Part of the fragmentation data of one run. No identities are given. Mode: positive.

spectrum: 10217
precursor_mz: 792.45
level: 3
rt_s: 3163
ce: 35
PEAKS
"437.30","9"
"512.57","8"
"550.36","18"
"560.34","7"
"574.73","5"
"607.45","15"
"621.91","8"
"625.41","6"
"630.92","11"
"668.58","12"
"679.37","15"
"721.72","19"
"735.95","100"
"781.55","17"

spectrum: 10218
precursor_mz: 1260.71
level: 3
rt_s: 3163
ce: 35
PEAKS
"959.60","5"
"993.04","4"
"1232.68","100"

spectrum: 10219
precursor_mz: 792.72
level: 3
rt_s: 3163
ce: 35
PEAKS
"296.52","5"
"411.09","4"
"513.40","5"
"550.04","9"
"562.79","4"
"625.45","7"
"631.01","4"
"658.36","7"
"672.46","13"
"679.37","12"
"721.75","10"
"727.80","4"
"736.10","100"
"781.49","8"

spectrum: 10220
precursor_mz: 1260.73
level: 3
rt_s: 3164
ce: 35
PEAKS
"437.02","7"
"923.48","4"
"959.71","4"
"992.97","9"
"1020.65","15"
"1061.81","6"
"1080.35","9"
"1113.78","23"
"1232.79","100"

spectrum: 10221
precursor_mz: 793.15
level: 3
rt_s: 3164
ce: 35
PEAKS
"324.20","13"
"339.18","5"
"437.28","7"
"627.46","8"
"642.83","15"
"668.10","6"
"673.03","14"
"711.67","17"
"722.44","13"
"736.24","100"
"736.98","40"
"738.29","13"
"779.52","20"
"782.77","10"

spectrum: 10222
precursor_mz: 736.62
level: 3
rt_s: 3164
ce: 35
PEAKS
"222.08","13"
"549.90","28"
"586.02","69"
"602.54","7"
"608.46","18"
"616.13","19"
"631.17","21"
"680.54","100"
"681.51","31"
"712.44","15"
"722.44","19"

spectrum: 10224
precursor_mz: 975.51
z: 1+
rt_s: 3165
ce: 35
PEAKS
"402.32","12"
"457.42","55"
"474.77","10"
"615.20","100"
"633.13","45"
"849.55","13"
"867.41","27"
"915.65","36"
"917.78","27"
"922.77","22"
"930.69","12"
"935.34","49"
"950.56","43"
"957.13","84"

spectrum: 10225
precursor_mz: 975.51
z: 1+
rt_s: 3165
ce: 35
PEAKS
"421.44","36"
"439.34","17"
"440.58","16"
"457.02","11"
"458.28","27"
"523.29","46"
"580.35","18"
"633.95","42"
"752.49","16"
"754.98","15"
"796.17","36"
"847.02","17"
"937.03","23"
"951.96","100"

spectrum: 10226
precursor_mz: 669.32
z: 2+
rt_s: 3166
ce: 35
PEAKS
"426.25","94"
"427.16","100"
"487.12","8"
"488.22","17"
"558.86","11"
"651.35","23"
"655.30","11"
"711.15","16"
"747.89","29"
"756.58","9"
"810.26","14"
"855.57","10"
"871.83","9"
"985.57","10"

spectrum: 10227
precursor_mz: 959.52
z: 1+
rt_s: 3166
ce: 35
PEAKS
"292.80","22"
"411.36","18"
"633.38","31"
"704.32","21"
"709.93","26"
"784.26","44"
"813.37","59"
"828.27","29"
"855.75","28"
"884.13","17"
"897.18","15"
"914.70","100"
"940.54","19"
"943.14","44"

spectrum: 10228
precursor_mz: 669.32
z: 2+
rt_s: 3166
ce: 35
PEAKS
"426.25","35"
"427.30","100"
"460.05","8"
"488.08","30"
"535.11","11"
"540.33","10"
"587.44","10"
"623.37","13"
"632.79","8"
"641.28","8"
"651.27","64"
"759.93","13"
"824.15","11"
"938.41","8"

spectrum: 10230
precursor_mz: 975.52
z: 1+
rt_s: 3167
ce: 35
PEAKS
"381.33","19"
"421.40","27"
"439.45","30"
"457.37","31"
"615.41","100"
"638.59","18"
"654.29","13"
"689.56","29"
"810.23","23"
"813.25","77"
"929.73","26"
"933.73","18"
"946.01","41"
"957.77","42"

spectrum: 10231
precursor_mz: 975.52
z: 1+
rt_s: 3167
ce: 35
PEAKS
"439.24","56"
"457.34","100"
"543.42","28"
"614.93","51"
"616.41","38"
"707.30","28"
"813.30","40"
"814.37","41"
"901.81","24"
"926.75","48"
"927.97","26"
"939.77","61"
"959.58","31"
"962.12","58"

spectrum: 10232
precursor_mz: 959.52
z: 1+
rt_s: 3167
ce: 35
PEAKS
"254.62","36"
"615.27","35"
"617.64","29"
"677.48","20"
"731.28","16"
"762.63","32"
"808.20","16"
"813.29","36"
"850.87","17"
"862.73","36"
"871.79","23"
"886.86","100"
"931.55","28"
"933.76","17"

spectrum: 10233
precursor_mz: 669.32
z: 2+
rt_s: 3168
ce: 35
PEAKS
"395.37","7"
"426.33","98"
"427.38","100"
"487.66","22"
"488.37","19"
"540.57","9"
"569.16","17"
"587.17","14"
"589.33","18"
"595.83","13"
"631.99","8"
"651.23","36"
"655.73","9"
"660.46","11"

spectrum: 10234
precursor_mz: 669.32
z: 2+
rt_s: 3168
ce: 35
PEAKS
"426.21","46"
"427.28","100"
"460.26","9"
"488.37","12"
"523.06","14"
"569.34","31"
"589.30","15"
"639.12","17"
"651.30","64"
"654.69","10"
"689.49","10"
"754.63","15"
"849.69","12"
"1252.41","10"

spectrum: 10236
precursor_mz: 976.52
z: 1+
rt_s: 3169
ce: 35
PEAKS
"393.38","13"
"419.36","30"
"422.27","27"
"596.76","23"
"615.33","100"
"616.51","29"
"633.23","24"
"634.21","59"
"799.29","18"
"813.53","16"
"881.87","32"
"937.19","34"
"943.07","13"
"963.40","17"

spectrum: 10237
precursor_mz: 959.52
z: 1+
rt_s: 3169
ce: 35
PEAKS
"421.56","24"
"475.38","41"
"527.44","100"
"599.07","57"
"633.17","69"
"746.47","43"
"761.31","11"
"913.46","10"
"921.73","24"
"932.48","64"
"941.59","40"

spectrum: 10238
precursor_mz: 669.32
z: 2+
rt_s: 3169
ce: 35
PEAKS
"426.23","100"
"427.26","96"
"487.18","9"
"488.33","11"
"533.29","5"
"540.10","12"
"569.19","12"
"589.37","7"
"615.79","7"
"633.23","6"
"642.44","8"
"650.23","8"
"651.24","34"
"787.21","7"

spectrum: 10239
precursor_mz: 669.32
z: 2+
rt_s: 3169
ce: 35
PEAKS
"245.95","6"
"426.24","47"
"427.33","100"
"488.28","12"
"540.18","13"
"543.24","6"
"569.13","19"
"589.31","6"
"616.38","6"
"638.57","11"
"651.39","19"
"784.56","13"
"959.13","13"
"1056.55","6"

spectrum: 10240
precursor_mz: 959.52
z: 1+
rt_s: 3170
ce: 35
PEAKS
"456.97","35"
"458.38","100"
"474.06","20"
"480.97","60"
"521.32","82"
"540.27","20"
"556.33","21"
"583.77","21"
"600.43","46"
"616.11","19"
"622.29","43"
"634.10","56"
"908.54","73"
"939.01","76"

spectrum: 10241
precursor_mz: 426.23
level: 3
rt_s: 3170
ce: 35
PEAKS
"217.11","24"
"243.58","15"
"244.97","100"
"320.46","12"
"329.21","14"
"354.66","5"

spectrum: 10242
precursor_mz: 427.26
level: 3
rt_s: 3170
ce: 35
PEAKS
"154.64","29"
"193.37","17"
"218.20","11"
"245.20","100"
"246.16","12"
"329.49","44"
"409.27","18"

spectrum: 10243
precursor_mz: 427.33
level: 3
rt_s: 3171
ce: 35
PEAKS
"218.39","16"
"245.06","23"
"246.09","100"
"288.08","27"
"330.12","9"
"406.50","31"
"409.37","7"

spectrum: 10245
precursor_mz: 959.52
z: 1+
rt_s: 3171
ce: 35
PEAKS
"377.22","39"
"405.38","47"
"437.77","28"
"571.24","34"
"582.48","100"
"586.35","27"
"714.38","19"
"726.05","20"
"744.17","49"
"799.04","32"
"839.10","81"
"845.95","87"
"923.03","50"
"949.02","25"

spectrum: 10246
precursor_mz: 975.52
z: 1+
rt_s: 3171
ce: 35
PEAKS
"327.33","53"
"421.32","32"
"458.42","41"
"501.93","41"
"617.47","85"
"634.04","100"
"652.49","29"
"789.44","65"
"799.41","59"
"806.22","58"
"848.56","31"
"949.78","60"
"952.65","32"
"959.56","90"

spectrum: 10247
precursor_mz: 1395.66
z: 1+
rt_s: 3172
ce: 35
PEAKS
"625.86","28"
"1000.35","11"
"1237.71","21"
"1256.52","99"
"1294.75","92"
"1331.32","100"
"1334.66","35"
"1337.26","18"
"1342.85","22"
"1363.12","80"

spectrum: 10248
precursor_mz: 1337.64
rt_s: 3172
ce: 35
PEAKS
"897.18","19"
"923.90","18"
"976.69","55"
"985.91","22"
"1106.97","33"
"1250.87","30"
"1274.09","100"
"1286.52","14"

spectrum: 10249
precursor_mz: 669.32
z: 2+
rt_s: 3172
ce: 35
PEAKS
"426.29","34"
"427.37","52"
"428.32","48"
"452.99","15"
"540.11","14"
"570.27","100"
"644.46","22"
"647.17","24"
"652.50","30"
"661.93","26"
"768.09","15"
"793.20","22"
"850.58","22"
"891.69","18"

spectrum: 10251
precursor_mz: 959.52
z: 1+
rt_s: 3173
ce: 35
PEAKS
"293.79","26"
"421.24","21"
"460.25","20"
"582.37","100"
"598.95","32"
"742.42","37"
"786.62","24"
"830.38","40"
"880.99","20"
"885.66","32"
"904.93","17"
"929.45","32"
"942.10","28"
"945.25","99"

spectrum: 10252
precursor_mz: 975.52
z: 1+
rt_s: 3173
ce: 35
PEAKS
"263.93","71"
"283.30","51"
"440.54","24"
"583.55","25"
"616.55","29"
"634.39","81"
"653.15","61"
"769.62","100"
"771.51","35"
"780.87","41"
"905.44","39"
"917.64","33"
"949.90","24"
"953.25","86"

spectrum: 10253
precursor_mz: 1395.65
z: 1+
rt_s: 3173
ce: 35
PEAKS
"707.79","7"
"870.79","13"
"925.85","26"
"964.65","13"
"1061.34","23"
"1120.01","100"
"1293.20","30"
"1329.69","64"
"1379.75","53"

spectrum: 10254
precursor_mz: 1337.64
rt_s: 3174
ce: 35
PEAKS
"410.46","7"
"814.14","10"
"1144.66","19"
"1303.90","100"
"1322.78","31"

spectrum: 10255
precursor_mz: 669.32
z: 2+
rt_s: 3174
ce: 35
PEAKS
"427.24","57"
"428.31","56"
"471.98","71"
"526.93","23"
"590.57","38"
"633.08","54"
"641.75","75"
"652.32","34"
"775.72","24"
"834.16","46"
"994.45","100"
"1070.04","31"
"1218.29","24"
"1238.71","49"

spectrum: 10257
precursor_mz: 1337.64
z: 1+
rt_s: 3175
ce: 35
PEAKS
"771.77","85"
"980.70","100"
"1284.41","81"

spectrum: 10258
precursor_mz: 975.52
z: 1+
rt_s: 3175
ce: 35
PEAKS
"441.38","72"
"458.17","49"
"459.33","61"
"462.26","37"
"528.95","32"
"598.42","26"
"616.13","27"
"742.83","45"
"767.11","46"
"772.20","28"
"806.71","27"
"862.59","68"
"906.31","33"
"959.07","100"

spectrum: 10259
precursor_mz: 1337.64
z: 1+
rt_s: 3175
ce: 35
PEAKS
"379.33","18"
"450.48","26"
"469.65","8"
"834.32","31"
"888.87","64"
"952.23","86"
"959.21","21"
"1053.70","24"
"1095.79","100"
"1204.45","26"
"1272.42","28"
"1317.39","94"

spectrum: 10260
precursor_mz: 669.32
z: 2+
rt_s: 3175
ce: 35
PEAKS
"245.36","16"
"426.77","42"
"427.43","53"
"428.45","28"
"464.04","25"
"494.55","21"
"538.41","15"
"540.38","11"
"546.15","52"
"555.64","23"
"580.02","23"
"652.20","100"
"669.63","16"
"802.66","23"

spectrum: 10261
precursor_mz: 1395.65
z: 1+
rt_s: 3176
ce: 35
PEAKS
"1047.66","9"
"1073.31","9"
"1230.09","14"
"1378.28","100"

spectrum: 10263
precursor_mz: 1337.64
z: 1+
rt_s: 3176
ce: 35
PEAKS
"1130.05","16"
"1219.96","8"
"1277.12","100"

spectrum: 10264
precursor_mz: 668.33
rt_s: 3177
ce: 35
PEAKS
"245.03","7"
"426.30","100"
"487.24","6"
"539.39","12"
"650.23","22"

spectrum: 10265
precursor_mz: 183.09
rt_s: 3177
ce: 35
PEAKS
"128.88","8"
"146.90","44"
"164.98","100"

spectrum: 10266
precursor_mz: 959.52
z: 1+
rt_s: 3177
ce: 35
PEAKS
"720.72","29"
"734.29","34"
"740.29","26"
"764.73","33"
"823.24","46"
"831.55","31"
"881.24","28"
"888.92","25"
"905.64","87"
"922.70","49"
"925.48","54"
"939.74","89"
"943.54","100"
"944.72","26"

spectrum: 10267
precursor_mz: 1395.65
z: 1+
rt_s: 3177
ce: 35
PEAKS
"685.44","49"
"853.97","28"
"1197.82","100"

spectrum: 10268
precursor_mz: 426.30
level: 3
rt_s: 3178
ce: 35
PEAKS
"217.20","48"
"245.05","100"
"282.99","5"
"329.18","14"
"408.17","6"

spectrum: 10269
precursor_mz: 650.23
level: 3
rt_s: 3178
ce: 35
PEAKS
"174.86","33"
"321.56","27"
"340.15","26"
"426.39","90"
"469.38","13"
"632.45","100"

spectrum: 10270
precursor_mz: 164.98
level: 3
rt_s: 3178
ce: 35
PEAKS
"128.97","12"
"146.91","100"

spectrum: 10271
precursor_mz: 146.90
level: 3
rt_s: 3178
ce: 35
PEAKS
"68.85","100"
"86.59","4"
"102.79","5"
"128.73","10"

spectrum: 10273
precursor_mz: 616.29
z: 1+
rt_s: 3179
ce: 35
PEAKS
"518.34","100"
"536.27","31"
"597.43","5"
"598.34","28"

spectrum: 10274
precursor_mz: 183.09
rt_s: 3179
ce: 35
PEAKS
"128.98","10"
"146.90","48"
"164.88","100"

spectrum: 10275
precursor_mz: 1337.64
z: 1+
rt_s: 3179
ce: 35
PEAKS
"884.72","6"
"890.69","30"
"1139.25","12"
"1171.00","7"
"1207.14","11"
"1247.99","20"
"1270.40","23"
"1315.83","44"
"1320.77","100"

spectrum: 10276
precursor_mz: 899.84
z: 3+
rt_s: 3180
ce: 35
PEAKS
"850.95","35"
"855.58","35"
"1027.32","46"
"1177.97","52"
"1896.16","64"
"1924.26","35"
"1960.99","69"
"1969.84","100"
"1981.24","66"
"1984.01","38"
"1988.92","51"
"1993.71","49"
"1995.39","43"
"1999.32","44"

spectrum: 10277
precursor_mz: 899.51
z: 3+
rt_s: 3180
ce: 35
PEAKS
"855.42","28"
"948.96","26"
"1027.08","41"
"1052.83","23"
"1177.62","54"
"1892.93","52"
"1902.20","45"
"1922.47","43"
"1969.43","99"
"1972.85","100"
"1975.78","75"
"1985.99","25"
"1994.34","32"
"1996.38","77"

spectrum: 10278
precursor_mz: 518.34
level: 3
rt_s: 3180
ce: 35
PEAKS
"184.08","9"
"500.38","100"

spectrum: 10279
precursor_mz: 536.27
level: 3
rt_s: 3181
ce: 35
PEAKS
"330.23","47"
"370.60","67"
"416.96","31"
"518.39","100"

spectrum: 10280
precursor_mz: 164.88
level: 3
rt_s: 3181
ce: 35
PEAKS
"98.88","10"
"128.92","31"
"146.91","100"

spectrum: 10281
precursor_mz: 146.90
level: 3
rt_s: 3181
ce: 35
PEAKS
"60.81","21"
"68.96","100"
"110.61","10"
"119.11","13"
"128.92","50"

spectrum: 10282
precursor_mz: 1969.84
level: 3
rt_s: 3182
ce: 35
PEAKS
"1902.89","30"
"1923.53","15"
"1926.52","15"
"1932.13","12"
"1939.48","30"
"1940.56","13"
"1942.06","100"
"1943.75","12"
"1945.74","15"
"1955.14","22"
"1957.14","20"
"1961.57","13"
"1963.58","18"
"1968.00","12"

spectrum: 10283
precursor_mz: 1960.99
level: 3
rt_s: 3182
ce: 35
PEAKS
"1818.17","10"
"1837.89","10"
"1839.64","6"
"1846.72","9"
"1881.24","7"
"1890.35","7"
"1893.23","12"
"1926.06","10"
"1930.42","33"
"1932.79","19"
"1943.10","6"
"1948.03","40"
"1950.01","100"
"1955.43","32"

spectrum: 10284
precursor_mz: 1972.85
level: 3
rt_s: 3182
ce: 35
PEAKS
"1756.45","16"
"1874.62","17"
"1878.72","98"
"1901.49","11"
"1914.23","11"
"1925.82","89"
"1937.06","53"
"1941.13","9"
"1953.70","14"
"1956.10","15"
"1963.30","15"
"1965.14","14"
"1970.24","31"
"1973.25","100"

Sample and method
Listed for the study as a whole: food metagenome, blank sample
Instrument: LTQ-FT (Thermo Fisher Scientific)
Sample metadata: organism: food metagenome; food: Pork hum
Title: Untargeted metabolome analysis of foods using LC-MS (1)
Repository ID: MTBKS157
